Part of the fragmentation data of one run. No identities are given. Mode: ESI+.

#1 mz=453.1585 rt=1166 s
97.055	125
99.055	330
111.125	223
113.047	133
125.047	116
139.113	62
141.026	72
154.880	126
169.035	53
172.981	867
196.971	108
355.112	999
356.176	224
435.213	60

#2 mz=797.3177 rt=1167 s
343.213	46
355.184	41
401.200	48
453.053	999
454.086	174
699.294	137
700.401	62
741.302	41

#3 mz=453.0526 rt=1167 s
97.080	83
98.986	211
111.034	110
113.148	55
125.064	85
139.096	54
141.041	55
153.013	46
155.064	149
169.067	56
172.899	656
182.882	45
354.996	999
356.232	218
435.210	51

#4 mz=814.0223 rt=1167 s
453.136	42
795.313	951
796.325	559
797.289	999

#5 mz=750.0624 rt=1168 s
368.268	152
731.471	46
733.159	999
734.196	134

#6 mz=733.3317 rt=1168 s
173.006	67
197.054	45
339.056	379
340.222	74
355.075	115
357.145	878
358.247	177
435.190	104
453.071	999
454.045	230
635.230	62

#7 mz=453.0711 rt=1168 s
98.949	304
111.090	195
113.098	99
125.120	102
126.983	54
141.163	96
155.010	147
168.997	46
172.926	971
196.863	59
280.909	45
354.951	999
356.132	197
435.016	82

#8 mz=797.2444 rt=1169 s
343.103	40
345.297	47
355.138	45
401.267	47
453.080	999
454.151	164
591.124	41
699.233	135
700.404	58
741.104	50

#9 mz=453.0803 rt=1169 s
97.084	61
98.891	226
113.069	69
125.166	71
126.991	69
139.027	53
140.878	57
154.872	144
168.850	42
172.977	824
182.953	52
355.062	999
356.093	171
435.146	54

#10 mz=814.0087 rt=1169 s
453.074	48
795.153	999
796.441	774
797.346	647

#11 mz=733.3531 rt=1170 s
173.045	46
339.095	345
340.228	61
354.974	92
357.149	874
358.122	154
435.133	104
453.029	999
454.084	218
635.155	74

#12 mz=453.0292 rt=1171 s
99.014	256
111.092	178
113.119	80
125.081	63
139.037	79
141.098	62
153.028	64
154.942	115
169.196	53
173.018	999
207.146	40
355.059	903
356.045	203
435.046	71

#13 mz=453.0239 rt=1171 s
97.087	71
98.944	301
111.137	136
113.125	83
125.148	85
127.157	69
139.038	44
141.164	65
152.987	44
155.014	168
169.078	51
172.966	987
183.074	72
197.119	53
211.058	40
355.005	999
356.064	219
435.179	62

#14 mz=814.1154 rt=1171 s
794.507	48
795.326	800
796.450	848
797.255	999

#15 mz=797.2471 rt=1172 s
172.984	44
343.327	105
345.193	43
355.106	49
401.342	41
453.075	999
454.139	72
591.104	46
685.271	47
697.333	66
699.437	156
795.321	43

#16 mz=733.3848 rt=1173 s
172.942	41
339.056	313
340.150	61
355.040	105
357.105	901
358.219	169
435.238	113
453.133	999
454.055	207
635.089	51

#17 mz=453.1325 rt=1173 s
97.085	100
99.050	240
112.982	60
125.165	78
127.034	95
139.138	88
141.061	71
153.149	58
155.023	134
168.915	45
172.996	999
183.020	63
196.949	76
355.004	895
356.090	138
435.160	42

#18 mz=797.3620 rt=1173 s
343.199	54
345.226	47
355.129	49
401.288	44
453.115	999
454.126	172
591.097	41
699.397	110
700.424	63
741.294	41

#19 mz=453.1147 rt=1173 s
97.091	78
98.961	223
111.007	100
125.073	77
127.144	48
155.030	119
168.956	59
172.892	783
355.086	999
356.093	176
435.186	51

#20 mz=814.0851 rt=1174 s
453.128	44
795.273	641
796.254	497
797.203	999

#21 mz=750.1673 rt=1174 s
368.248	199
731.136	50
732.646	128
733.288	999
734.181	172

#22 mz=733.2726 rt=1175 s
154.960	44
172.958	49
338.417	42
339.054	280
340.147	79
355.060	126
357.112	939
358.099	192
435.077	146
453.124	999
454.159	172
635.131	85

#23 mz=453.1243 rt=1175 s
97.105	71
98.986	206
111.112	217
113.034	64
127.144	58
139.040	86
141.128	48
153.026	55
154.968	90
169.001	78
173.007	940
182.965	58
196.993	62
355.056	999
356.112	110
435.117	72

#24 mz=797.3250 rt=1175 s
343.166	45
345.207	47
355.144	40
401.268	45
453.107	999
454.126	171
591.141	41
699.397	113
700.435	75
741.219	43

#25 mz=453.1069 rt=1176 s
97.064	76
98.916	176
111.101	109
112.912	54
125.123	65
127.034	58
139.092	72
141.013	70
153.022	45
154.921	134
168.866	44
172.877	716
210.874	46
355.033	999
356.048	148
435.149	55

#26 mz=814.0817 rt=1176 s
453.091	66
475.088	52
539.094	48
795.327	879
796.422	812
797.258	999

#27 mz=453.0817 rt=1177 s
97.080	40
98.949	158
111.118	91
125.091	60
139.036	44
141.055	40
155.027	108
168.963	65
172.984	639
197.021	51
355.042	999
356.176	73
435.183	49

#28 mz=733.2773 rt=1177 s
172.952	51
183.082	43
339.124	331
340.186	55
354.991	97
357.114	921
358.049	140
435.073	129
453.000	999
454.089	213
635.083	67

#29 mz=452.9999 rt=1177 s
97.075	87
99.046	335
111.066	167
125.103	110
127.066	67
141.035	90
154.869	159
169.040	51
173.053	999
183.025	66
299.208	45
355.077	900
356.136	261
435.207	53

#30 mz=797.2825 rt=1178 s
343.153	41
355.102	43
401.223	49
453.072	999
454.158	161
591.184	42
699.369	109
700.433	55
741.223	40

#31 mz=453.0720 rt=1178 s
97.066	86
99.022	248
111.012	127
113.082	56
125.000	74
127.030	71
141.119	83
155.039	126
169.090	51
172.915	847
183.072	43
196.885	55
210.899	53
355.045	999
356.155	191
435.043	48

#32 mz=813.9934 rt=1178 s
453.106	66
475.112	46
539.191	88
795.223	999
796.307	678
797.279	632

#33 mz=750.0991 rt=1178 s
368.276	170
731.271	50
733.173	999
734.151	167

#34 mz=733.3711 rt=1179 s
339.111	340
340.115	76
355.046	100
357.227	739
358.256	150
435.060	116
453.085	999
454.153	201
635.016	76

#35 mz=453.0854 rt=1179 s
99.003	329
111.044	196
111.980	41
113.004	86
125.044	81
127.084	119
139.062	82
141.140	95
153.155	41
155.050	93
166.998	63
168.947	89
172.991	999
183.080	51
337.306	40
355.004	917
356.199	192
435.160	71

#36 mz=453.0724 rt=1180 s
97.095	67
98.952	185
111.037	113
113.155	58
125.017	74
141.117	55
155.004	99
172.958	731
355.069	999
356.190	179
435.160	62

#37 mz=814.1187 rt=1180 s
453.130	60
475.205	61
539.108	140
540.202	42
795.277	817
796.397	994
797.331	999

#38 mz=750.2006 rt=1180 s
368.273	226
475.238	44
733.202	999
734.111	126

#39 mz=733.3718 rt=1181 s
339.094	326
340.209	66
355.005	81
356.137	41
357.206	869
358.181	129
435.096	109
453.016	999
454.087	206
635.205	48

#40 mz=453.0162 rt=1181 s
97.088	88
99.013	264
113.011	62
125.069	113
127.034	62
139.079	55
141.024	68
152.993	80
155.102	98
166.871	52
173.044	762
197.109	88
210.949	46
355.018	999
356.260	132
435.140	111

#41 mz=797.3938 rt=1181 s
343.214	46
355.010	42
401.219	48
453.171	999
454.100	176
699.313	104
700.409	64

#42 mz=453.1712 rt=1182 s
97.100	74
98.942	240
111.103	129
125.109	70
127.108	57
139.060	40
141.114	45
153.022	44
155.010	104
169.049	53
173.024	635
197.019	45
355.076	999
356.214	180
435.052	59

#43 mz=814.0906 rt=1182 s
452.996	46
475.163	57
539.231	186
735.305	41
794.554	67
795.227	747
796.291	726
797.267	999

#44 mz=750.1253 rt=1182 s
368.147	221
475.082	66
731.182	47
733.191	999
734.209	117

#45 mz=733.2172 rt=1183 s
173.028	51
182.928	40
339.124	344
340.131	55
355.045	122
357.098	887
358.099	179
435.106	100
453.019	999
454.104	199
635.171	69

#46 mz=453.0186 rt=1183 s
95.038	45
98.982	239
111.128	133
113.068	75
126.979	80
139.124	46
155.015	152
168.914	73
173.008	999
182.892	97
196.847	70
211.037	43
354.978	905
355.928	221
435.056	80

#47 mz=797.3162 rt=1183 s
343.244	41
345.268	41
354.994	47
401.194	53
453.127	999
454.157	199
591.153	40
699.548	116
700.429	44
741.317	44

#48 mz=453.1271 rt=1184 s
97.005	53
98.999	223
111.068	106
113.078	51
125.084	70
127.139	41
154.956	104
169.085	52
172.884	647
355.026	999
356.110	161
435.269	43

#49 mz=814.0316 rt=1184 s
453.167	72
475.149	103
538.584	77
539.196	168
540.208	92
795.200	999
796.227	746
797.291	885

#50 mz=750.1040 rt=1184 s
368.199	181
475.244	122
731.081	58
733.169	999
734.233	173

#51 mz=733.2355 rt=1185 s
154.967	46
172.952	48
339.078	330
340.164	52
355.118	74
357.109	889
358.238	152
435.250	108
453.122	999
454.146	163
635.325	41

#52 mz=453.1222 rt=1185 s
97.119	156
98.935	245
111.116	147
113.047	105
125.026	135
127.164	59
139.053	90
141.126	61
153.099	67
154.991	100
169.173	61
172.913	844
196.988	41
355.146	999
356.136	184
435.155	76

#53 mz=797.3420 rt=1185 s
343.250	55
345.250	43
401.293	53
453.117	999
454.079	192
699.380	116
700.453	68

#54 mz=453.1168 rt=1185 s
97.064	90
98.942	215
111.019	126
113.154	74
125.098	101
127.165	66
139.056	63
141.106	48
154.854	158
167.116	42
168.970	51
172.875	812
182.939	61
196.961	49
355.058	999
355.990	198
435.279	48

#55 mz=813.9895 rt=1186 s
453.235	68
475.091	74
538.446	41
539.097	213
540.133	83
795.213	999
796.233	542
797.297	720

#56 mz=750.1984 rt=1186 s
368.131	247
475.124	115
731.171	64
733.170	999
734.225	99

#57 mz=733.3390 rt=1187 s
172.949	61
339.035	365
340.134	62
355.058	114
357.074	961
358.260	167
435.198	123
453.141	999
454.063	216
635.254	58

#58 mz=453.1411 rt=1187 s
97.020	76
98.950	314
111.150	165
113.136	43
125.072	114
126.977	85
141.020	49
153.084	40
155.060	149
168.950	65
173.026	891
355.005	999
356.036	137
435.158	94

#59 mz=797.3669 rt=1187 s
343.253	49
355.071	48
401.322	47
453.062	999
454.034	200
699.416	137
700.405	66
741.273	43

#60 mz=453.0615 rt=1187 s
98.940	208
111.111	105
113.134	62
125.063	66
126.978	78
139.140	56
141.033	69
154.987	92
169.054	52
172.924	696
183.048	47
197.081	41
355.044	999
356.103	172
435.026	43

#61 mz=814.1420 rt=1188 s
475.199	102
538.517	57
539.211	198
540.139	78
795.230	601
796.239	657
797.272	999

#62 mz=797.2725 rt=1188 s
343.290	75
401.280	42
453.131	999
454.086	140
697.357	62
699.517	138
741.175	56

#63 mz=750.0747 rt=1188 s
368.324	218
475.124	176
731.207	93
733.284	999
734.099	84

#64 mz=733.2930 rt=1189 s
154.998	40
173.007	40
339.017	339
340.204	60
355.140	102
357.082	810
358.189	200
435.155	98
453.065	999
454.115	182
635.132	55

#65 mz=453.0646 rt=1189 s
97.130	85
98.912	306
111.050	170
113.120	76
125.094	116
126.979	52
139.081	57
140.930	112
153.128	66
154.989	180
169.027	71
172.929	944
197.171	113
210.977	44
355.024	999
356.070	287
435.319	51

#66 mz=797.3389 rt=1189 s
343.135	45
345.257	50
355.100	42
401.230	47
453.124	999
454.225	155
591.098	41
699.398	103
700.474	54
741.247	42

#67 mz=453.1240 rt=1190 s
96.996	75
98.914	220
111.091	103
113.014	64
125.074	86
126.933	66
139.042	44
141.098	48
154.993	133
169.043	47
172.974	653
183.127	50
355.047	999
356.187	169
435.152	57

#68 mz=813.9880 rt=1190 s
453.152	68
475.063	78
539.177	323
540.224	82
795.203	999
796.327	618
797.331	608

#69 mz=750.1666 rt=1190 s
368.132	222
475.181	196
731.101	113
733.098	999
734.099	102

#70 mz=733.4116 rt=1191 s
154.998	41
196.976	46
339.002	326
340.155	73
355.099	119
357.122	728
358.125	146
435.239	103
453.129	999
454.140	211
635.238	58

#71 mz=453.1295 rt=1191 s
96.982	52
98.962	236
111.081	156
113.145	114
125.017	71
127.082	68
139.015	40
152.973	62
154.901	143
172.952	999
355.039	959
356.255	165
435.113	73

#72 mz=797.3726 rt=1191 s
343.191	52
355.171	47
401.218	53
453.071	999
454.097	188
591.126	45
699.387	115
700.560	68
741.263	46

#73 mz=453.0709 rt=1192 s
97.132	92
99.025	211
111.032	133
113.122	59
125.082	89
127.074	72
139.062	50
141.116	73
155.034	106
169.095	53
173.027	783
355.091	999
356.229	188
435.119	66

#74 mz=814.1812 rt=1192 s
453.027	61
475.180	98
537.011	64
539.207	352
540.124	86
794.664	66
795.303	578
796.405	877
797.271	999

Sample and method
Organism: Natranaeroarchaeum aerophilus
Mass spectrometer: LTQ XL
Study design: Intact polar lipids of halo(alkali)philic archaea from hypersaline lakes were profiled, one run per strain. The design is a survey of lipid composition across species, with no experimental treatment.
This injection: setting: hypersaline lake isolate; material: archaeal biomass lipid extract
Project: Lipidome of archaea From Hypersaline Lakes2
